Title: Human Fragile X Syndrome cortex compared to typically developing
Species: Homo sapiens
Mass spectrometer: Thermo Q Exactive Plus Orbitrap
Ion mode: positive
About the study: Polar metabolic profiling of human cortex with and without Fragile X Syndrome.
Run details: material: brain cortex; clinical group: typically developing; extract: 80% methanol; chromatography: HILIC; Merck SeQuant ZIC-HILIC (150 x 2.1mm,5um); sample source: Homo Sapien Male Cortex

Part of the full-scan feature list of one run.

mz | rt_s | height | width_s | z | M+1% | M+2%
589.198 | 471 | 1.3e5 | 9 | - | - | -
256.095 | 473 | 4.2e5 | 16 | - | - | -
157.074 | 473 | 3.7e5 | 13 | - | - | -
106.087 | 473 | 3.5e5 | 17 | - | - | -
240.100 | 473 | 2.1e5 | 9 | - | - | -
95.061 | 474 | 5.0e5 | 11 | - | - | -
193.082 | 474 | 4.3e5 | 23 | - | - | -
320.124 | 474 | 2.7e5 | 10 | - | - | -
283.110 | 475 | 4.5e5 | 20 | - | - | -
112.112 | 475 | 2.9e5 | 77 | - | - | -
258.132 | 477 | 6.8e5 | 24 | - | - | -
343.164 | 478 | 8.9e5 | 20 | - | - | -
121.069 | 478 | 6.7e5 | 11 | - | - | -
537.194 | 478 | 5.1e5 | 14 | - | - | -
258.140 | 478 | 4.0e5 | 18 | - | - | -
132.108 | 478 | 2.7e5 | 7 | - | - | -
446.159 | 478 | 2.4e5 | 10 | - | - | -
361.087 | 480 | 4.8e5 | 14 | - | - | -
262.102 | 482 | 7.9e5 | 14 | - | - | -
264.143 | 485 | 7.8e5 | 17 | - | - | -
72.056 | 485 | 5.4e5 | 23 | - | - | -
132.035 | 485 | 5.2e5 | 10 | - | - | -
132.105 | 485 | 4.9e5 | 26 | - | - | -
132.120 | 485 | 4.4e5 | 21 | - | - | -
520.249 | 485 | 3.7e5 | 11 | - | - | -
525.284 | 490 | 8.0e5 | 11 | - | - | -
87.056 | 491 | 8.7e5 | 43 | - | - | -
115.070 | 491 | 8.1e5 | 30 | - | - | -
249.155 | 494 | 6.4e5 | 28 | - | - | -
154.059 | 495 | 8.6e5 | 17 | - | - | -
285.128 | 495 | 3.5e5 | 10 | - | - | -
136.048 | 497 | 8.4e5 | 23 | - | - | -
87.079 | 498 | 5.3e5 | 27 | - | - | -
130.044 | 502 | 6.6e5 | 11 | - | - | -
147.068 | 502 | 5.3e5 | 8 | - | - | -
220.081 | 504 | 4.4e5 | 21 | - | - | -
666.131 | 504 | 3.7e5 | 21 | - | - | -
204.098 | 504 | 3.3e5 | 7 | - | - | -
152.032 | 504 | 2.7e5 | 9 | - | - | -
244.165 | 505 | 8.3e5 | 20 | - | - | -
367.149 | 505 | 4.0e5 | 14 | - | - | -
112.040 | 505 | 3.5e5 | 13 | - | - | -
129.139 | 505 | 2.8e5 | 67 | - | - | -
210.072 | 505 | 2.5e5 | 13 | - | - | -
272.171 | 507 | 6.1e5 | 14 | - | - | -
190.119 | 507 | 5.9e5 | 13 | - | - | -
173.092 | 507 | 3.5e5 | 17 | - | - | -
144.066 | 507 | 2.9e5 | 16 | - | - | -
146.165 | 508 | 7.3e5 | 64 | - | - | -
147.095 | 508 | 5.5e5 | 10 | - | - | -
85.042 | 508 | 2.3e5 | 11 | - | - | -
129.102 | 508 | 1.5e5 | 17 | - | - | -
171.076 | 509 | 4.9e5 | 18 | - | - | -
108.012 | 509 | 4.2e5 | 14 | - | - | -
84.042 | 509 | 3.6e5 | 6 | - | - | -
147.059 | 509 | 3.4e5 | 10 | - | - | -
329.193 | 509 | 2.2e5 | 9 | - | - | -
229.129 | 509 | 2.0e5 | 10 | - | - | -
301.187 | 509 | 1.9e5 | 16 | - | - | -
251.036 | 511 | 4.1e5 | 11 | - | - | -
148.004 | 511 | 3.1e5 | 11 | - | - | -
258.145 | 511 | 1.9e5 | 14 | - | - | -
331.197 | 511 | 1.7e5 | 13 | - | - | -
163.054 | 512 | 3.7e5 | 27 | - | - | -
278.124 | 512 | 2.6e5 | 20 | - | - | -
235.129 | 512 | 1.9e5 | 14 | - | - | -
122.027 | 512 | 1.8e5 | 16 | - | - | -
170.093 | 512 | 1.7e5 | 42 | - | - | -
342.166 | 514 | 2.5e5 | 18 | - | - | -
298.956 | 514 | 1.8e5 | 21 | - | - | -
288.119 | 515 | 3.9e5 | 17 | - | - | -
251.069 | 515 | 2.4e5 | 20 | - | - | -
173.064 | 515 | 1.5e5 | 10 | - | - | -
202.071 | 516 | 6.1e5 | 21 | - | - | -
290.080 | 516 | 1.7e5 | 17 | - | - | -
225.131 | 516 | 1.7e5 | 91 | - | - | -
239.149 | 516 | 1.5e5 | 11 | - | - | -
200.184 | 516 | 1.4e5 | 11 | - | - | -
215.154 | 518 | 4.2e5 | 13 | - | - | -
185.111 | 518 | 4.0e5 | 8 | - | - | -
233.059 | 518 | 3.0e5 | 24 | - | - | -
128.071 | 518 | 1.8e5 | 16 | - | - | -
102.092 | 518 | 1.7e5 | 80 | - | - | -
129.055 | 518 | 1.2e5 | 10 | - | - | -
264.126 | 518 | 1.1e5 | 7 | - | - | -
227.114 | 519 | 3.9e5 | 18 | - | - | -
315.142 | 519 | 3.3e5 | 28 | - | - | -
330.073 | 521 | 8.1e5 | 21 | - | - | -
179.049 | 522 | 6.8e5 | 25 | - | - | -
148.053 | 522 | 4.0e5 | 21 | - | - | -
218.067 | 522 | 2.6e5 | 25 | - | - | -
107.049 | 522 | 1.6e5 | 14 | - | - | -
358.208 | 522 | 1.5e5 | 10 | - | - | -
114.111 | 522 | 1.3e5 | 18 | - | - | -
80.050 | 524 | 5.0e5 | 25 | - | - | -
175.071 | 524 | 4.1e5 | 25 | - | - | -
252.108 | 524 | 3.5e5 | 24 | - | - | -
346.046 | 524 | 2.5e5 | 10 | - | - | -
184.043 | 524 | 2.3e5 | 11 | - | - | -
194.084 | 524 | 1.5e5 | 24 | - | - | -
205.118 | 524 | 1.3e5 | 11 | - | - | -
184.097 | 525 | 5.0e5 | 20 | - | - | -
104.066 | 525 | 2.6e5 | 20 | - | - | -
906.094 | 525 | 2.5e5 | 10 | - | - | -
242.059 | 525 | 2.2e5 | 17 | - | - | -
523.146 | 525 | 2.1e5 | 14 | - | - | -
184.116 | 525 | 1.4e5 | 13 | - | - | -
120.081 | 526 | 2.8e5 | 31 | - | - | -
87.100 | 526 | 2.6e5 | 27 | - | - | -
250.093 | 526 | 2.0e5 | 17 | - | - | -
261.108 | 528 | 5.9e5 | 24 | - | - | -
184.057 | 528 | 5.8e5 | 17 | - | - | -
297.108 | 528 | 4.1e5 | 24 | - | - | -
166.086 | 528 | 2.4e5 | 44 | - | - | -
491.156 | 528 | 1.9e5 | 20 | - | - | -
141.139 | 528 | 1.9e5 | 58 | - | - | -
513.138 | 528 | 1.6e5 | 16 | - | - | -
560.079 | 528 | 1.2e5 | 16 | - | - | -
79.042 | 529 | 4.4e5 | 18 | - | - | -
264.047 | 529 | 3.1e5 | 28 | - | - | -
309.138 | 529 | 2.6e5 | 23 | - | - | -
103.059 | 531 | 4.0e5 | 25 | - | - | -
130.045 | 531 | 3.5e5 | 17 | - | - | -
766.544 | 531 | 3.4e5 | 27 | - | - | -
664.805 | 531 | 3.1e5 | 16 | - | - | -
395.160 | 531 | 2.4e5 | 13 | - | - | -
89.043 | 531 | 2.3e5 | 30 | - | - | -
98.024 | 531 | 2.1e5 | 20 | - | - | -
453.100 | 531 | 2.1e5 | 14 | - | - | -
629.135 | 531 | 2.1e5 | 24 | - | - | -
431.119 | 532 | 8.5e5 | 17 | - | - | -
222.029 | 532 | 4.1e5 | 21 | - | - | -
712.293 | 532 | 3.7e5 | 21 | - | - | -
320.037 | 532 | 3.2e5 | 13 | - | - | -
188.074 | 532 | 3.0e5 | 16 | - | - | -
195.003 | 532 | 2.8e5 | 25 | - | - | -
254.019 | 532 | 2.5e5 | 21 | - | - | -
148.072 | 532 | 2.0e5 | 13 | - | - | -
148.067 | 533 | 8.7e5 | 23 | - | - | -
148.054 | 533 | 8.3e5 | 18 | - | - | -
427.106 | 533 | 5.9e5 | 17 | - | - | -
166.063 | 533 | 3.8e5 | 23 | - | - | -
173.021 | 533 | 3.4e5 | 37 | - | - | -
421.111 | 533 | 3.3e5 | 17 | - | - | -
148.042 | 533 | 2.9e5 | 24 | - | - | -
168.044 | 533 | 2.0e5 | 17 | - | - | -
228.232 | 533 | 1.6e5 | 101 | - | - | -
148.119 | 533 | 1.4e5 | 11 | - | - | -
766.776 | 535 | 6.8e5 | 25 | - | - | -
424.195 | 535 | 5.5e5 | 14 | - | - | -
183.993 | 535 | 4.1e5 | 16 | - | - | -
830.673 | 535 | 3.6e5 | 27 | - | - | -
131.034 | 536 | 7.0e5 | 18 | - | - | -
766.852 | 536 | 4.7e5 | 30 | - | - | -
187.081 | 536 | 2.6e5 | 17 | - | - | -
302.134 | 538 | 8.9e5 | 18 | - | - | -
712.149 | 538 | 7.9e5 | 13 | - | - | -
712.079 | 538 | 7.5e5 | 7 | - | - | -
76.040 | 538 | 6.8e5 | 17 | - | - | -
159.048 | 538 | 6.0e5 | 23 | - | - | -
85.029 | 538 | 5.0e5 | 25 | - | - | -
70.029 | 538 | 3.5e5 | 28 | - | - | -
664.605 | 538 | 3.2e5 | 10 | - | - | -
263.049 | 538 | 3.2e5 | 14 | - | - | -
177.100 | 538 | 2.1e5 | 16 | - | - | -
211.056 | 538 | 2.0e5 | 20 | - | - | -
345.078 | 538 | 1.4e5 | 10 | - | - | -
184.043 | 538 | 1.4e5 | 10 | - | - | -
305.182 | 539 | 5.7e5 | 17 | - | - | -
766.621 | 539 | 5.2e5 | 28 | - | - | -
830.506 | 539 | 5.0e5 | 17 | - | - | -
830.589 | 539 | 3.8e5 | 34 | - | - | -
249.054 | 539 | 3.5e5 | 23 | - | - | -
336.140 | 539 | 2.7e5 | 14 | - | - | -
340.028 | 539 | 2.5e5 | 23 | - | - | -
665.604 | 539 | 2.3e5 | 17 | - | - | -
214.059 | 539 | 2.0e5 | 16 | - | - | -
141.066 | 539 | 1.9e5 | 13 | - | - | -
905.914 | 540 | 2.7e5 | 17 | - | - | -
664.472 | 540 | 2.3e5 | 8 | - | - | -
160.073 | 540 | 2.0e5 | 10 | - | - | -
243.109 | 540 | 1.7e5 | 14 | - | - | -
114.111 | 540 | 1.4e5 | 55 | - | - | -
237.164 | 540 | 1.4e5 | 57 | - | - | -
118.061 | 542 | 8.9e5 | 16 | - | - | -
115.087 | 542 | 7.4e5 | 14 | - | - | -
198.085 | 542 | 5.4e5 | 14 | - | - | -
114.055 | 542 | 4.5e5 | 14 | - | - | -
70.066 | 542 | 4.0e5 | 20 | - | - | -
249.637 | 542 | 3.6e5 | 24 | - | - | -
711.864 | 542 | 3.5e5 | 18 | - | - | -
242.126 | 542 | 2.7e5 | 18 | - | - | -
130.061 | 542 | 2.3e5 | 14 | - | - | -
906.186 | 542 | 2.1e5 | 13 | - | - | -
97.076 | 542 | 2.0e5 | 13 | - | - | -
452.217 | 542 | 1.6e5 | 13 | - | - | -
134.040 | 542 | 1.5e5 | 13 | - | - | -
224.103 | 543 | 6.8e5 | 16 | - | - | -
711.935 | 543 | 5.8e5 | 17 | - | - | -
284.172 | 543 | 5.4e5 | 14 | - | - | -
93.045 | 543 | 5.3e5 | 17 | - | - | -
766.699 | 543 | 5.2e5 | 20 | - | - | -
157.074 | 543 | 4.5e5 | 18 | - | - | -
95.061 | 543 | 4.4e5 | 16 | - | - | -
215.154 | 543 | 4.3e5 | 13 | - | - | -
617.948 | 543 | 2.6e5 | 43 | - | - | -
277.170 | 543 | 2.5e5 | 18 | - | - | -
111.056 | 543 | 1.9e5 | 17 | - | - | -
133.097 | 543 | 1.6e5 | 13 | - | - | -
428.036 | 545 | 8.8e5 | 16 | - | - | -
712.221 | 545 | 5.0e5 | 14 | - | - | -
162.076 | 545 | 4.3e5 | 16 | - | - | -
830.421 | 545 | 4.1e5 | 20 | - | - | -
335.063 | 545 | 3.3e5 | 21 | - | - | -
144.066 | 545 | 2.9e5 | 18 | - | - | -
202.090 | 545 | 2.5e5 | 13 | - | - | -
84.081 | 545 | 2.3e5 | 50 | - | - | -
312.178 | 545 | 1.6e5 | 16 | - | - | -
280.103 | 545 | 1.6e5 | 17 | - | - | -
107.049 | 545 | 1.5e5 | 157 | - | - | -
201.123 | 545 | 1.5e5 | 13 | - | - | -
135.048 | 546 | 8.7e5 | 28 | 1 | 18 | -
712.365 | 546 | 2.5e5 | 20 | - | - | -
342.141 | 546 | 2.4e5 | 21 | - | - | -
267.109 | 546 | 1.7e5 | 14 | - | - | -
706.368 | 546 | 1.5e5 | 11 | - | - | -
115.070 | 546 | 1.2e5 | 35 | - | - | -
239.149 | 546 | 1.1e5 | 53 | - | - | -
305.080 | 548 | 4.7e5 | 14 | - | - | -
766.928 | 548 | 3.9e5 | 20 | - | - | -
310.113 | 548 | 2.7e5 | 17 | - | - | -
830.757 | 548 | 1.9e5 | 29 | - | - | -
245.061 | 548 | 1.4e5 | 9 | - | - | -
303.067 | 548 | 1.3e5 | 11 | - | - | -
184.181 | 548 | 1.2e5 | 47 | - | - | -
365.105 | 549 | 2.8e5 | 20 | - | - | -
188.055 | 549 | 2.1e5 | 13 | - | - | -
905.823 | 549 | 1.4e5 | 25 | - | - | -
150.027 | 549 | 1.1e5 | 56 | - | - | -
291.155 | 549 | 1.1e5 | 13 | - | - | -
112.051 | 550 | 4.7e5 | 21 | - | - | -
284.053 | 550 | 3.5e5 | 17 | - | - | -
490.118 | 550 | 3.2e5 | 24 | - | - | -
767.008 | 550 | 2.8e5 | 20 | - | - | -
204.087 | 550 | 2.3e5 | 31 | - | - | -
251.166 | 550 | 2.0e5 | 30 | - | - | -
289.051 | 550 | 1.8e5 | 11 | - | - | -
292.103 | 550 | 1.8e5 | 14 | - | - | -
197.041 | 550 | 1.7e5 | 13 | - | - | -
664.875 | 550 | 1.6e5 | 17 | - | - | -
300.084 | 550 | 1.5e5 | 11 | - | - | -
511.096 | 550 | 1.4e5 | 14 | - | - | -
378.071 | 550 | 1.2e5 | 6 | - | - | -
417.377 | 550 | 1.1e5 | 42 | - | - | -
712.006 | 552 | 5.9e5 | 21 | - | - | -
270.101 | 552 | 2.6e5 | 13 | - | - | -
271.090 | 552 | 2.0e5 | 17 | - | - | -
324.059 | 552 | 1.9e5 | 21 | - | - | -
178.009 | 552 | 1.3e5 | 9 | - | - | -
309.111 | 552 | 1.3e5 | 32 | - | - | -
419.177 | 552 | 1.1e5 | 17 | - | - | -
120.102 | 552 | 8.8e4 | 30 | - | - | -
664.609 | 553 | 4.3e5 | 6 | - | - | -
288.119 | 553 | 2.3e5 | 26 | - | - | -
333.140 | 553 | 1.4e5 | 26 | - | - | -
360.150 | 553 | 1.4e5 | 23 | - | - | -
187.001 | 553 | 1.2e5 | 16 | - | - | -
233.126 | 553 | 1.1e5 | 13 | - | - | -
381.079 | 553 | 1.0e5 | 10 | - | - | -
215.103 | 555 | 6.0e5 | 16 | - | - | -
275.135 | 555 | 2.8e5 | 19 | - | - | -
664.741 | 555 | 2.3e5 | 36 | - | - | -
113.000 | 555 | 1.8e5 | 14 | - | - | -
297.034 | 555 | 1.7e5 | 16 | - | - | -
138.055 | 555 | 1.6e5 | 33 | - | - | -
333.177 | 555 | 1.5e5 | 22 | - | - | -
202.108 | 555 | 1.1e5 | 10 | - | - | -
282.118 | 555 | 1.0e5 | 13 | - | - | -
250.051 | 555 | 1.0e5 | 12 | - | - | -
214.099 | 555 | 9.1e4 | 38 | - | - | -
257.074 | 556 | 2.4e5 | 20 | - | - | -
456.201 | 556 | 1.9e5 | 17 | - | - | -
608.089 | 556 | 1.8e5 | 20 | - | - | -
198.076 | 556 | 1.7e5 | 14 | - | - | -
298.053 | 556 | 1.4e5 | 17 | - | - | -
664.941 | 556 | 1.1e5 | 10 | - | - | -
332.193 | 556 | 9.3e4 | 13 | - | - | -
172.116 | 556 | 9.2e4 | 38 | - | - | -
377.203 | 556 | 8.6e4 | 14 | - | - | -
146.027 | 558 | 7.4e5 | 23 | - | - | -
126.103 | 558 | 3.3e5 | 19 | - | - | -
212.087 | 558 | 3.1e5 | 23 | - | - | -
258.145 | 558 | 2.0e5 | 16 | - | - | -
333.188 | 558 | 1.5e5 | 16 | - | - | -
282.035 | 558 | 1.4e5 | 14 | - | - | -
314.075 | 558 | 1.3e5 | 14 | - | - | -
83.050 | 558 | 9.3e4 | 22 | - | - | -
434.224 | 558 | 8.2e4 | 9 | - | - | -
185.111 | 559 | 4.0e5 | 14 | - | - | -
363.187 | 559 | 3.9e5 | 16 | - | - | -
298.101 | 559 | 3.8e5 | 12 | - | - | -
109.076 | 559 | 1.7e5 | 19 | - | - | -
623.007 | 559 | 1.4e5 | 14 | - | - | -
257.161 | 559 | 1.4e5 | 12 | - | - | -
332.145 | 559 | 8.8e4 | 19 | - | - | -
204.226 | 559 | 8.2e4 | 9 | - | - | -
260.053 | 560 | 5.7e5 | 22 | - | - | -
284.085 | 560 | 5.3e5 | 13 | - | - | -
259.092 | 560 | 3.8e5 | 25 | - | - | -
300.059 | 560 | 2.1e5 | 16 | - | - | -
234.077 | 560 | 2.0e5 | 16 | - | - | -
145.134 | 560 | 1.5e5 | 17 | - | - | -
227.064 | 560 | 1.5e5 | 24 | - | - | -
618.324 | 560 | 1.4e5 | 36 | - | - | -
100.022 | 560 | 1.3e5 | 17 | - | - | -
830.423 | 560 | 1.3e5 | 7 | - | - | -
905.734 | 560 | 1.2e5 | 16 | - | - | -
98.097 | 560 | 1.0e5 | 37 | - | - | -
278.124 | 560 | 7.6e4 | 14 | - | - | -
272.135 | 560 | 7.5e4 | 12 | - | - | -
618.199 | 562 | 2.5e5 | 12 | - | - | -
347.229 | 562 | 2.4e5 | 14 | - | - | -
213.048 | 562 | 1.9e5 | 13 | - | - | -
263.013 | 562 | 1.8e5 | 12 | - | - | -
279.155 | 562 | 1.6e5 | 10 | - | - | -
417.220 | 562 | 1.4e5 | 14 | - | - | -
130.086 | 562 | 1.2e5 | 33 | - | - | -
383.105 | 562 | 8.7e4 | 9 | - | - | -
312.178 | 562 | 7.2e4 | 9 | - | - | -
242.042 | 562 | 6.8e4 | 10 | - | - | -
143.118 | 562 | 6.6e4 | 9 | - | - | -
204.134 | 563 | 9.0e5 | 22 | 1 | 11 | -
261.156 | 563 | 8.4e5 | 14 | 1 | 13 | 15
289.162 | 563 | 5.3e5 | 19 | - | - | -
305.145 | 563 | 4.0e5 | 22 | - | - | -
279.677 | 563 | 2.8e5 | 25 | 2 | 34 | -
148.072 | 563 | 2.4e5 | 19 | - | - | -
171.138 | 563 | 7.9e4 | 33 | - | - | -
118.123 | 563 | 7.6e4 | 25 | - | - | -
191.139 | 565 | 2.2e5 | 14 | - | - | -
259.112 | 565 | 1.8e5 | 25 | - | - | -
830.840 | 565 | 1.1e5 | 14 | - | - | -
205.022 | 565 | 1.1e5 | 9 | - | - | -
206.085 | 565 | 7.1e4 | 12 | - | - | -
291.130 | 566 | 4.2e5 | 22 | - | - | -
164.008 | 566 | 3.2e5 | 23 | - | - | -
245.077 | 566 | 2.6e5 | 25 | - | - | -
347.167 | 566 | 8.2e4 | 9 | - | - | -
156.029 | 566 | 7.3e4 | 10 | - | - | -
343.012 | 566 | 6.9e4 | 7 | - | - | -
191.066 | 568 | 7.6e5 | 22 | - | - | -
277.139 | 568 | 2.4e5 | 19 | - | - | -
618.074 | 568 | 2.2e5 | 36 | - | - | -
158.056 | 568 | 2.0e5 | 16 | - | - | -
100.076 | 568 | 1.6e5 | 117 | - | - | -
191.103 | 568 | 1.5e5 | 17 | - | - | -
180.087 | 568 | 1.4e5 | 20 | - | - | -
120.966 | 568 | 1.1e5 | 17 | - | - | -
274.103 | 568 | 7.4e4 | 17 | - | - | -
220.004 | 569 | 1.8e5 | 17 | - | - | -
565.799 | 569 | 1.7e5 | 13 | - | - | -
305.027 | 569 | 1.4e5 | 16 | - | - | -
284.197 | 569 | 1.1e5 | 37 | - | - | -
618.449 | 569 | 8.9e4 | 20 | - | - | -
706.225 | 569 | 8.8e4 | 12 | - | - | -
137.046 | 571 | 3.5e5 | 59 | - | - | -
830.339 | 571 | 1.4e5 | 9 | - | - | -
110.024 | 571 | 1.1e5 | 17 | - | - | -
285.021 | 571 | 7.7e4 | 10 | - | - | -
279.101 | 571 | 6.7e4 | 17 | - | - | -
283.045 | 572 | 5.7e5 | 16 | - | - | -
292.114 | 572 | 3.9e5 | 16 | - | - | -
173.056 | 572 | 1.6e5 | 19 | - | - | -
349.054 | 572 | 8.8e4 | 16 | - | - | -
174.076 | 572 | 7.0e4 | 10 | - | - | -
384.150 | 574 | 3.7e5 | 14 | - | - | -
766.469 | 574 | 2.3e5 | 9 | - | - | -
270.064 | 574 | 1.3e5 | 16 | - | - | -
299.970 | 574 | 1.1e5 | 14 | - | - | -
261.119 | 574 | 1.0e5 | 10 | - | - | -
545.987 | 574 | 9.0e4 | 6 | - | - | -
379.936 | 574 | 8.8e4 | 12 | - | - | -
362.155 | 574 | 8.7e4 | 19 | - | - | -
152.057 | 574 | 8.7e4 | 9 | - | - | -
206.066 | 574 | 8.6e4 | 13 | - | - | -
172.170 | 574 | 8.0e4 | 10 | - | - | -
193.134 | 574 | 7.2e4 | 13 | - | - | -
398.129 | 574 | 7.2e4 | 14 | - | - | -
349.135 | 574 | 6.0e4 | 10 | - | - | -
232.140 | 575 | 8.3e5 | 29 | - | - | -
344.085 | 575 | 8.1e5 | 14 | 1 | 15 | -
338.076 | 575 | 2.5e5 | 17 | - | - | -
335.064 | 575 | 1.7e5 | 16 | - | - | -
293.098 | 575 | 8.3e4 | 17 | - | - | -
117.103 | 575 | 8.3e4 | 30 | - | - | -
319.125 | 576 | 9.2e4 | 30 | - | - | -
230.102 | 578 | 3.3e5 | 19 | - | - | -
97.029 | 578 | 1.3e5 | 20 | - | - | -
502.945 | 578 | 1.3e5 | 12 | - | - | -
664.873 | 578 | 1.2e5 | 16 | - | - | -
